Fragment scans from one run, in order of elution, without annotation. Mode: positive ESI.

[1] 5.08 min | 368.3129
352.319, 999 / 239.931, 310 / 368.311, 293 / 109.101, 277 / 242.945, 277 / 274.042, 277 / 134.937, 244 / 311.980, 244 / 333.291, 244 / 359.877, 244 / 207.167, 239 / 278.953, 233 / 334.304, 201 / 120.088, 195

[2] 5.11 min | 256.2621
256.262, 999 / 102.091, 328 / 240.266, 301 / 221.927, 235 / 132.000, 231 / 173.134, 224 / 100.080, 212 / 164.927, 204 / 234.949, 204 / 235.955, 204 / 183.002, 201 / 160.022, 189 / 235.055, 189 / 120.970, 185

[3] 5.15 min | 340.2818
340.280, 999 / 240.232, 343 / 201.908, 83 / 225.954, 82 / 249.935, 81 / 305.324, 78 / 105.034, 75 / 229.086, 74 / 234.896, 73 / 269.912, 70 / 136.071, 67 / 232.928, 66 / 239.060, 66 / 109.101, 64

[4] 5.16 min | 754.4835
340.282, 999 / 437.193, 307 / 341.283, 287 / 196.192, 70 / 340.353, 61 / 213.935, 59 / 311.081, 55 / 568.758, 54 / 295.985, 50 / 604.954, 48 / 308.886, 46 / 314.663, 46 / 438.197, 45 / 337.382, 44

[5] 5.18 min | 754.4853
340.281, 999 / 437.188, 377 / 341.300, 238 / 341.279, 229 / 342.293, 192 / 236.294, 186 / 487.810, 176 / 444.128, 152 / 592.248, 145 / 640.744, 145 / 214.112, 139 / 269.227, 139 / 489.111, 136 / 580.741, 133

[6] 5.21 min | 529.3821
437.190, 999 / 438.195, 599 / 439.204, 503 / 342.276, 489 / 339.412, 441 / 149.014, 407 / 483.689, 400 / 120.968, 351 / 161.022, 338 / 454.126, 324 / 484.371, 317 / 293.121, 303 / 425.072, 303 / 342.920, 296

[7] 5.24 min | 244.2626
221.924, 999 / 170.961, 475 / 182.926, 446 / 199.083, 446 / 133.058, 427 / 224.014, 427 / 244.264, 427 / 95.910, 417 / 189.040, 417 / 225.942, 407 / 140.958, 398 / 195.902, 398 / 199.923, 359 / 240.921, 359

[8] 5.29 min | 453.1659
300.283, 999 / 450.376, 726 / 301.294, 622 / 414.315, 398 / 225.165, 363 / 390.345, 363 / 313.214, 349 / 156.071, 342 / 323.230, 342 / 389.342, 328 / 201.157, 321 / 356.192, 314 / 321.256, 307 / 377.129, 307

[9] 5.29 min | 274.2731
131.002, 999 / 216.940, 897 / 234.946, 683 / 140.918, 662 / 107.047, 632 / 55.069, 591 / 102.091, 571 / 180.925, 550 / 198.917, 520 / 208.923, 479 / 251.062, 479 / 235.961, 469 / 178.915, 459 / 180.949, 459

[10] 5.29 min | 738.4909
437.193, 999 / 438.195, 304 / 210.184, 110 / 660.714, 110 / 184.069, 90 / 384.075, 90 / 610.701, 90 / 247.073, 88 / 324.283, 86 / 608.736, 86 / 374.834, 83 / 607.294, 83 / 439.208, 81 / 216.930, 73

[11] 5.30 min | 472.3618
472.359, 999 / 413.279, 509 / 160.067, 353 / 367.245, 333 / 143.066, 281 / 318.872, 281 / 429.285, 274 / 135.050, 268 / 186.084, 268 / 131.003, 248 / 259.285, 248 / 451.219, 248 / 110.102, 242 / 454.295, 235

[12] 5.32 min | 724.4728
437.193, 999 / 438.192, 445 / 235.033, 204 / 568.260, 171 / 88.099, 168 / 439.203, 162 / 310.314, 155 / 187.109, 148 / 198.080, 148 / 467.778, 148 / 410.820, 132 / 592.776, 129 / 346.969, 125 / 640.402, 122

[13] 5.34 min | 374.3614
312.326, 999 / 374.361, 242 / 264.130, 186 / 354.333, 178 / 306.931, 175 / 286.902, 170 / 135.080, 167 / 329.093, 162 / 336.348, 162 / 338.266, 154 / 252.913, 151 / 103.093, 140 / 294.898, 137 / 297.931, 132

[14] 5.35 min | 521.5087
479.213, 999 / 498.993, 698 / 500.998, 666 / 516.524, 666 / 507.998, 655 / 388.890, 601 / 489.494, 580 / 286.313, 526 / 395.477, 526 / 342.034, 505 / 424.482, 505 / 507.497, 494 / 178.127, 483 / 237.225, 483

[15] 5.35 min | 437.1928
437.192, 999 / 303.115, 132 / 329.318, 104 / 434.378, 54 / 201.083, 46 / 256.267, 46 / 269.138, 43 / 321.338, 43 / 106.951, 42 / 304.116, 42 / 272.835, 41 / 331.207, 41 / 332.859, 41 / 177.045, 40

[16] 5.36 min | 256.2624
256.262, 999 / 234.940, 90 / 252.945, 88 / 235.945, 78 / 103.076, 76 / 251.154, 73 / 128.983, 71 / 237.301, 69 / 166.975, 64 / 244.161, 63 / 248.930, 63 / 135.978, 61 / 172.826, 61 / 198.225, 61

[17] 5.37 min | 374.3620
312.321, 999 / 374.363, 761 / 313.323, 506 / 354.337, 394 / 284.317, 305 / 135.084, 269 / 269.321, 264 / 85.046, 255 / 220.959, 251 / 318.868, 242 / 356.347, 242 / 244.861, 237 / 282.883, 229 / 355.869, 229

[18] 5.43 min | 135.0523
120.071, 999 / 116.002, 296

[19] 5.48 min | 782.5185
368.312, 999 / 369.317, 448 / 184.074, 378 / 437.197, 266 / 438.210, 254 / 318.822, 150 / 255.949, 144 / 613.786, 144 / 727.361, 139 / 124.998, 124 / 312.331, 124 / 656.044, 118 / 315.118, 115 / 559.245, 115

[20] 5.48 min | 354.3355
354.338, 999 / 336.327, 546 / 88.073, 354 / 232.967, 354 / 240.918, 335 / 339.342, 323 / 72.068, 298 / 111.094, 298 / 124.951, 298 / 296.913, 298 / 105.968, 285 / 244.886, 285 / 240.884, 267 / 230.929, 261

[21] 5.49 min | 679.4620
679.458, 999 / 437.198, 347 / 586.767, 147 / 341.206, 144 / 605.849, 140 / 115.034, 137 / 438.219, 137 / 187.152, 134 / 497.811, 131 / 654.405, 131 / 352.302, 128 / 439.195, 128 / 505.880, 122 / 538.883, 115

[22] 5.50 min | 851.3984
437.189, 999 / 438.198, 197 / 439.194, 147 / 704.578, 116 / 756.053, 106 / 286.996, 99 / 664.764, 99 / 440.672, 96 / 470.008, 96 / 438.245, 91 / 362.928, 89 / 448.232, 89 / 594.491, 89 / 270.023, 87

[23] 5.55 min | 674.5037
258.278, 999 / 117.090, 779 / 259.280, 432 / 367.264, 323 / 233.174, 317 / 437.193, 311 / 440.004, 274 / 585.279, 274 / 438.174, 262 / 297.132, 256 / 515.187, 256 / 628.059, 256 / 262.110, 250 / 328.137, 238

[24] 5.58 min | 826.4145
437.189, 999 / 185.125, 598 / 364.156, 266 / 354.250, 236 / 186.136, 222 / 594.374, 209 / 396.750, 196 / 445.277, 192 / 682.802, 192 / 732.869, 192 / 712.419, 188 / 760.061, 188 / 183.171, 179 / 633.409, 179

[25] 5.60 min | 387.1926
328.320, 999 / 284.290, 280 / 175.014, 232 / 146.120, 146 / 290.887, 85 / 287.074, 80 / 110.010, 78 / 128.058, 77 / 207.167, 77 / 243.093, 70 / 286.312, 70 / 328.245, 70 / 204.934, 67 / 132.870, 66

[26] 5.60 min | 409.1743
409.173, 999 / 284.837, 512 / 104.107, 495 / 242.086, 429 / 308.837, 421 / 322.358, 421 / 308.879, 396 / 193.092, 388 / 322.301, 380 / 341.371, 380 / 281.887, 371 / 335.222, 371 / 229.010, 363 / 347.058, 363

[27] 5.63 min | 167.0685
125.087, 999 / 108.939, 765 / 145.068, 718 / 120.082, 640 / 140.987, 500

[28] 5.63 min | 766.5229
437.193, 999 / 438.193, 519 / 184.071, 483 / 440.186, 120 / 263.129, 117 / 438.249, 112 / 645.662, 112 / 319.216, 103 / 468.414, 100 / 632.754, 98 / 324.297, 96 / 576.750, 96 / 658.762, 96 / 352.317, 93

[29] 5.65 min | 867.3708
453.165, 999 / 454.168, 238 / 455.167, 137 / 289.217, 104 / 312.265, 104 / 452.986, 102 / 310.801, 100 / 362.916, 100 / 452.157, 97 / 707.183, 97 / 280.257, 93 / 603.286, 93 / 755.057, 93 / 790.195, 93

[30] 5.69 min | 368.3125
368.311, 999 / 268.263, 194 / 131.085, 62 / 242.012, 59 / 119.092, 57 / 219.091, 57 / 178.034, 56 / 268.287, 55 / 329.172, 53 / 105.069, 46 / 202.958, 46 / 264.933, 45 / 258.270, 43 / 282.181, 42

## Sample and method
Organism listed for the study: Bryozoan and Tunicates
Instrument: maXis
Study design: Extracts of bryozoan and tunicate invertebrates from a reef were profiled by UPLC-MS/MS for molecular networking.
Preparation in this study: Invertebrate extracts analysed by UPLC-MS/MS on a maXis instrument.
Method: UPLC-MS/MS, maXis
Material: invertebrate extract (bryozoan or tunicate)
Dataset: Moorea Reef Invertebrate Interactions UPLC MS/MS
